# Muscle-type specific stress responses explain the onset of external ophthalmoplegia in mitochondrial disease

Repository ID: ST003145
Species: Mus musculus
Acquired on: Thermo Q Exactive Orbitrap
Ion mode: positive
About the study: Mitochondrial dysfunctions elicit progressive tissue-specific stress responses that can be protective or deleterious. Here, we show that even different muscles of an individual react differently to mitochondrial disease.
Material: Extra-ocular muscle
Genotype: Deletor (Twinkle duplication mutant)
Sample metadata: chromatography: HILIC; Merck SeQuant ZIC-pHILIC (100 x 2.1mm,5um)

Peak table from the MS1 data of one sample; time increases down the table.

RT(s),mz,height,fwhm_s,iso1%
682,112.050,2.6e5,12,-
682,82.065,2.2e5,9,-
682,336.140,2.1e5,14,-
682,310.087,2.1e5,19,-
682,72.044,1.4e5,12,-
683,60.045,8.0e5,9,-
683,148.073,4.6e5,13,-
683,320.074,3.9e5,10,-
683,202.989,3.5e5,14,-
683,97.040,3.4e5,42,-
683,101.060,1.6e5,13,-
685,275.053,1.0e6,13,-
685,276.084,8.6e5,9,-
685,214.047,5.3e5,14,-
685,104.066,5.2e5,9,-
685,195.003,3.2e5,9,-
685,251.185,1.8e5,42,-
686,190.047,1.9e6,12,-
686,278.063,1.7e6,10,-
686,378.071,5.0e5,13,-
686,264.039,3.3e5,10,-
686,299.258,1.4e5,12,-
686,83.086,1.3e5,15,-
687,231.097,1.2e6,10,-
687,245.061,5.2e5,13,-
687,225.131,4.4e5,194,-
687,204.087,4.2e5,12,-
687,360.061,2.7e5,9,-
687,218.079,2.6e5,10,-
687,176.961,2.6e5,8,-
687,430.085,2.1e5,7,-
687,335.063,1.7e5,6,-
687,184.979,1.4e5,8,-
687,250.999,1.4e5,7,-
687,178.071,1.3e5,7,-
687,336.068,1.1e5,12,-
688,248.053,1.6e6,9,-
688,205.082,7.0e5,10,-
688,497.056,3.4e5,8,-
688,214.099,2.4e5,55,-
688,212.105,2.2e5,12,-
688,116.011,2.1e5,15,-
688,146.980,2.1e5,20,-
688,138.055,1.9e5,9,-
688,664.115,1.6e5,17,-
688,137.081,1.4e5,54,-
688,202.107,1.3e5,16,-
688,73.065,1.3e5,10,-
688,247.048,1.1e5,15,-
689,608.088,1.5e6,13,19
689,170.092,1.3e6,35,-
689,342.069,4.1e5,12,-
689,302.064,2.5e5,13,-
689,107.090,1.8e5,6,-
689,171.138,1.1e5,13,-
690,625.115,7.8e5,10,27
690,315.058,4.4e5,13,-
690,144.982,4.2e5,22,-
690,150.076,3.5e5,9,-
690,117.066,3.0e5,13,-
690,176.093,2.7e5,12,-
690,615.154,2.3e5,10,-
690,118.081,1.4e5,9,-
690,195.006,1.4e5,7,-
690,168.069,1.2e5,19,-
690,324.059,1.1e5,8,-
690,213.041,1.1e5,8,-
692,136.022,5.0e5,163,-
692,164.092,3.5e5,19,-
692,400.075,2.6e5,6,-
692,180.062,1.2e5,9,-
692,384.056,1.1e5,8,-
692,136.076,1.1e5,35,-
693,88.112,1.6e6,7,-
693,176.109,3.7e5,8,-
693,262.103,2.8e5,12,-
693,213.094,1.7e5,55,-
693,158.092,1.4e5,10,-
693,428.176,1.4e5,9,-
693,197.154,1.3e5,24,-
693,262.050,1.2e5,12,-
693,195.016,1.0e5,8,-
693,176.164,1.0e5,9,-
693,114.055,9.7e4,13,-
693,515.137,8.2e4,8,-
694,249.063,3.8e5,17,-
694,191.066,3.1e5,10,-
694,284.053,2.9e5,15,-
694,418.155,2.9e5,12,-
694,487.116,2.8e5,12,-
694,420.162,1.7e5,14,-
694,241.031,1.6e5,10,-
694,218.984,1.5e5,14,-
694,203.114,1.3e5,9,-
694,188.128,1.1e5,15,-
694,203.183,8.2e4,7,-
695,260.053,7.9e5,9,-
695,70.065,7.0e5,14,-
695,113.071,4.7e5,10,-
695,115.087,1.5e5,10,-
695,246.156,1.4e5,12,-
695,332.156,1.4e5,9,-
695,200.103,1.4e5,13,-
695,196.080,1.4e5,28,-
695,130.097,1.2e5,12,-
695,387.191,1.2e5,8,-
695,142.086,1.2e5,24,-
695,172.170,1.0e5,39,-
695,184.181,9.0e4,12,-
695,200.066,8.8e4,54,-
695,174.112,8.4e4,8,-
695,213.160,7.9e4,9,-
696,98.984,1.2e6,8,-
696,88.076,1.1e6,64,-
696,177.100,6.7e5,10,-
696,188.032,6.6e5,9,-
696,81.045,4.7e5,70,-
696,246.037,3.2e5,7,-
696,133.097,2.3e5,12,-
696,230.186,1.8e5,13,-
696,149.023,1.8e5,16,-
696,232.093,1.5e5,13,-
696,343.019,1.4e5,9,-
696,167.107,1.3e5,17,-
696,104.074,1.3e5,7,-
696,351.198,1.2e5,7,-
696,174.149,1.1e5,17,-
696,191.111,1.0e5,36,-
696,448.165,9.9e4,6,-
696,365.105,8.5e4,13,-
696,254.139,8.2e4,53,-
697,171.005,1.8e6,9,4
697,277.139,1.8e5,8,-
697,282.118,1.2e5,16,-
697,341.003,1.2e5,7,-
697,160.074,1.1e5,13,-
697,111.092,1.1e5,12,-
697,141.113,1.1e5,22,-
697,212.081,1.0e5,34,-
697,298.097,1.0e5,16,-
697,250.051,8.5e4,12,-
699,255.064,2.8e5,10,-
699,401.061,2.3e5,12,-
699,212.032,2.0e5,13,-
699,141.066,1.2e5,15,-
699,234.077,8.3e4,8,-
699,381.079,8.1e4,9,-
700,524.150,4.1e5,9,-
700,521.068,3.9e5,13,-
700,270.100,3.3e5,11,-
700,106.082,9.5e4,9,-
700,482.091,8.9e4,7,-
700,274.201,8.2e4,8,-
700,118.122,8.0e4,17,-
701,519.052,7.7e5,10,16
701,223.119,3.7e5,10,-
701,56.050,2.5e5,137,-
701,235.092,2.1e5,14,-
701,176.067,1.6e5,8,-
701,342.139,1.3e5,23,-
701,454.096,1.2e5,14,-
701,224.103,1.2e5,14,-
702,159.157,1.4e6,7,-
702,361.153,2.9e5,19,23
702,424.086,2.0e5,10,-
702,428.037,2.0e5,13,-
702,56.013,1.2e5,26,-
702,119.058,9.3e4,13,-
702,186.112,9.1e4,19,-
702,329.149,9.1e4,13,-
703,388.181,2.3e5,21,-
703,516.091,2.1e5,12,-
703,101.035,2.1e5,8,-
704,233.067,6.8e5,12,-
704,137.041,4.4e5,12,-
704,137.040,3.9e5,10,-
704,427.031,1.9e5,17,-
704,222.170,1.3e5,15,-
704,156.070,1.2e5,10,-
704,115.039,1.0e5,16,-
704,495.123,9.5e4,17,-
704,391.284,8.2e4,42,-
704,331.044,7.6e4,9,-
706,97.028,1.2e6,14,-
706,241.049,7.8e5,12,8
706,74.060,5.7e5,34,-
706,387.010,3.9e5,19,-
706,97.026,2.5e5,12,-
706,366.080,2.4e5,14,-
706,87.262,2.0e5,12,-
706,182.024,2.0e5,29,-
706,230.042,1.9e5,10,-
706,691.169,1.7e5,12,-
706,466.108,1.5e5,10,-
706,178.072,1.4e5,12,-
706,589.095,1.1e5,5,-
706,214.180,1.0e5,19,-
706,77.453,8.5e4,14,-
706,195.006,8.4e4,15,-
706,407.108,8.2e4,13,-
706,142.123,8.2e4,35,-
706,138.052,8.1e4,10,-
706,59.049,7.8e4,20,-
707,231.026,1.1e6,16,-
707,138.043,5.7e5,14,-
707,452.117,3.5e5,16,-
707,77.454,3.0e5,9,-
707,412.050,2.6e5,15,-
707,160.097,1.5e5,28,-
707,395.115,1.2e5,16,-
708,232.129,1.4e6,12,9
708,428.026,3.0e5,14,-
708,349.025,2.9e5,10,-
708,164.107,2.9e5,24,-
708,119.035,2.0e5,13,-
708,215.103,1.7e5,13,-
708,118.090,1.4e5,23,-
708,349.226,1.1e5,14,-
708,522.071,9.3e4,12,-
708,348.877,8.8e4,8,-
708,138.029,8.7e4,14,-
709,579.073,7.3e5,13,15
709,371.036,6.2e5,17,-
709,349.072,4.2e5,20,-
709,162.112,3.6e5,7,-
709,560.142,1.7e5,16,-
709,735.050,8.1e4,16,-
709,137.055,7.8e4,6,-
710,142.026,1.4e6,5,-
710,394.112,9.0e5,15,-
710,338.076,5.2e5,10,-
710,260.135,3.1e5,13,-
710,504.124,2.3e5,14,-
710,453.120,9.2e4,16,-
711,82.053,8.8e5,49,-
711,247.129,2.8e5,9,-
711,146.081,1.4e5,61,-
711,132.081,1.2e5,7,-
711,59.061,8.8e4,10,-
711,443.134,8.1e4,22,-
711,158.171,7.6e4,26,-
713,58.065,5.8e5,21,-
713,74.098,1.6e5,6,-
713,158.142,1.2e5,13,-
713,672.106,1.2e5,5,-
713,381.079,8.0e4,6,-
713,230.102,7.8e4,12,-
714,490.073,1.4e6,11,15
714,158.146,4.4e5,18,-
714,158.144,2.5e5,22,-
714,261.119,2.2e5,9,-
714,192.032,1.8e5,29,-
714,215.094,1.7e5,16,-
714,57.070,8.8e4,14,-
714,141.091,8.4e4,26,-
714,250.051,8.0e4,20,-
714,59.049,7.8e4,11,-
714,239.128,7.8e4,16,-
715,324.059,8.4e5,11,10
715,159.151,2.0e5,8,-
715,437.133,1.1e5,8,-
715,328.011,8.3e4,36,-
716,399.144,5.2e5,23,24
716,213.016,4.3e5,13,-
716,205.082,1.4e5,13,-
716,164.008,9.0e4,16,-
716,254.042,8.2e4,11,-
717,158.165,2.0e5,13,-
717,172.072,1.7e5,13,-
717,290.146,1.5e5,8,-
717,156.071,1.4e5,11,-
717,253.008,8.7e4,15,-
718,257.153,3.3e5,18,14
718,116.011,2.0e5,25,-
718,278.125,2.0e5,16,-
718,212.087,1.8e5,34,-
718,283.045,1.5e5,9,-
718,304.161,1.5e5,11,-
718,158.101,1.4e5,19,-
718,158.173,8.4e4,20,-
720,219.098,5.6e5,11,11
720,402.056,5.3e5,18,12
720,384.150,2.1e5,13,-
720,476.092,1.1e5,7,-
720,372.045,1.1e5,11,-
720,158.137,9.7e4,23,-
720,750.102,8.7e4,6,-
721,609.084,6.1e5,15,18
721,110.071,4.8e5,42,-
721,180.087,3.6e5,11,-
721,157.074,2.4e5,18,-
721,138.066,1.8e5,83,-
721,331.002,1.6e5,110,-
721,340.010,1.5e5,18,-
721,357.055,1.2e5,5,-
721,118.122,7.7e4,8,-
722,147.121,1.2e6,18,6
722,190.107,8.6e5,124,-
722,58.065,8.3e5,27,5
722,159.151,3.8e5,14,-
722,140.143,2.8e5,34,-
722,162.087,1.9e5,11,-
722,212.105,1.7e5,20,-
722,145.050,1.5e5,20,-
722,198.076,1.3e5,20,-
722,262.151,1.2e5,8,-
722,57.070,1.0e5,9,-
722,163.075,9.3e4,9,-
722,218.139,7.9e4,29,-
723,114.066,2.0e6,9,-
723,216.087,8.3e5,9,9
723,85.065,1.3e5,20,-
723,202.144,8.1e4,32,-
723,169.086,7.6e4,28,-
724,109.028,6.9e5,12,-
724,207.005,6.3e5,18,9
724,276.155,2.7e5,7,-
724,97.028,2.0e5,7,-
724,146.124,1.3e5,9,-
724,123.117,1.2e5,28,-
725,175.083,2.2e5,12,-
725,338.341,1.3e5,59,-
725,118.091,1.3e5,59,-
725,562.154,1.1e5,11,-
725,174.112,9.3e4,14,-
725,58.021,8.5e4,9,-
725,428.037,8.4e4,13,-
727,260.053,3.2e5,22,-
727,325.113,2.2e5,21,-
727,550.234,1.1e5,25,-
728,61.040,5.1e5,13,-
728,171.005,2.9e5,16,-
728,223.075,2.3e5,14,-
728,419.315,1.4e5,67,-
728,158.141,8.5e4,15,-
729,233.149,1.2e6,13,12
729,447.067,8.3e5,12,13
729,523.206,6.1e5,21,-
729,364.100,2.2e5,18,-
729,255.029,7.9e4,8,-
730,191.066,1.8e5,14,-
730,765.204,8.1e4,21,78
731,144.102,1.7e5,14,-
731,219.134,9.4e4,14,-
733,147.076,1.5e6,19,-
733,521.067,8.4e5,13,14
733,225.016,8.3e5,19,8
733,329.005,4.7e5,195,-
733,273.037,2.8e5,13,-
733,266.042,2.2e5,12,-
733,487.165,2.1e5,14,-
733,524.208,1.8e5,22,-
733,554.078,1.5e5,20,26
733,503.056,1.4e5,16,-
733,140.011,1.3e5,14,-
733,260.011,1.2e5,22,-
733,118.082,1.2e5,22,-
733,268.103,1.1e5,16,-
733,58.022,1.1e5,15,-
733,206.066,1.1e5,28,-
733,308.074,1.1e5,9,-
733,163.060,1.1e5,19,-
733,291.047,1.0e5,11,-
733,158.097,1.0e5,23,-
733,235.154,8.9e4,48,-
734,219.005,3.1e5,13,-
734,543.049,1.2e5,16,-
734,505.176,1.2e5,21,-
734,237.016,1.1e5,9,-
734,538.093,9.2e4,9,-
735,306.095,6.6e5,19,-
735,203.007,2.9e5,22,14
736,146.980,1.5e5,121,-
736,422.036,1.4e5,15,-
736,288.129,1.4e5,14,-
736,527.158,1.2e5,27,-
737,218.984,3.5e5,21,-
737,405.009,3.0e5,15,11
737,603.153,1.9e5,17,-
737,67.029,8.7e4,34,-
738,584.089,5.7e5,12,19
738,158.149,2.5e5,14,-
740,427.095,1.0e6,14,15
742,431.177,9.1e4,17,-
743,256.928,7.8e4,18,-
744,118.083,1.1e5,6,-
745,291.130,3.5e5,12,14
745,174.149,2.8e5,26,-
745,176.961,1.6e5,33,-
745,400.145,8.0e4,13,-
745,414.884,8.0e4,12,-
747,118.082,1.5e5,21,-
747,538.083,9.5e4,12,-
748,176.038,1.6e5,13,-
748,383.115,1.4e5,13,-
750,203.052,4.9e5,12,-
750,274.014,2.0e5,11,-
750,386.047,1.4e5,8,-
750,244.079,1.3e5,14,-
750,219.027,9.7e4,12,-
